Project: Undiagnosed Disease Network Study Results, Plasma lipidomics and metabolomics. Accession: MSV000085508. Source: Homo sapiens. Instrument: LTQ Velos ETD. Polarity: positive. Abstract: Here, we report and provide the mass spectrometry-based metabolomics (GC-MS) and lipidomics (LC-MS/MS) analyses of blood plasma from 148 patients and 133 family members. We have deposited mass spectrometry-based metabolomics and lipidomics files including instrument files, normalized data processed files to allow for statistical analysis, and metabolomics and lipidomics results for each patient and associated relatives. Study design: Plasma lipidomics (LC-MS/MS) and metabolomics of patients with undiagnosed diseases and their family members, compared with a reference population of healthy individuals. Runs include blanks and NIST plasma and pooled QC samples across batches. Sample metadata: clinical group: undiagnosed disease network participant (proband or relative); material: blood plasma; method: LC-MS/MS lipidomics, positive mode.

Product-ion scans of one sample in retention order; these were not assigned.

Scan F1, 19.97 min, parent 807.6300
184.0270[100] | 623.4686[11] | 624.4508[12] | 747.4259[71]
748.4174[79] | 789.5909[21]

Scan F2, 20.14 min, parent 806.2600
146.9813[3] | 163.0602[3] | 184.0730[12] | 237.0792[100]
238.0796[27] | 239.0756[26] | 311.0977[6] | 623.4999[7]

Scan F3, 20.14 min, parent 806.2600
237.0631[13] | 238.0688[4] | 239.0643[4] | 747.4529[16]
757.0594[100]

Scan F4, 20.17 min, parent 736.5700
184.0732[100] | 185.0768[25] | 186.0775[11]

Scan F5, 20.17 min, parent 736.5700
184.0044[100] | 184.9839[26] | 185.9970[11]

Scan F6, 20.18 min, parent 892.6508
490.2989[5] | 756.4412[18] | 833.4944[12] | 834.5052[100]
892.6622[6]

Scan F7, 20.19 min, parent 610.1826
147.0655[5] | 149.0448[14] | 221.0843[32] | 239.0949[9]
266.9988[12] | 281.0511[21] | 285.0096[20] | 299.0616[13]
326.9658[3] | 344.9762[3] | 355.0697[100] | 400.9842[16]
415.0368[11] | 418.9948[4]

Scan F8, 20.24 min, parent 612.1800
221.0975[5] | 281.0415[4] | 283.0654[4] | 355.0731[65]
356.0675[38] | 357.0712[100] | 373.1258[4] | 579.0581[9]
595.1717[4]

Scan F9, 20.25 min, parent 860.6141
184.0408[100] | 550.3895[5] | 677.6218[3] | 800.5192[15]
801.4858[15]

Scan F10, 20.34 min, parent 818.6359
184.0584[18] | 505.4370[3] | 677.3521[6] | 690.0768[6]
759.7588[15] | 760.6041[100] | 761.4911[4]

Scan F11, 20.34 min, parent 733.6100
184.0730[100] | 185.0766[29] | 186.0775[11]

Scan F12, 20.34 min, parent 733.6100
183.9843[100] | 185.0123[21] | 186.0272[11] | 715.4720[18]
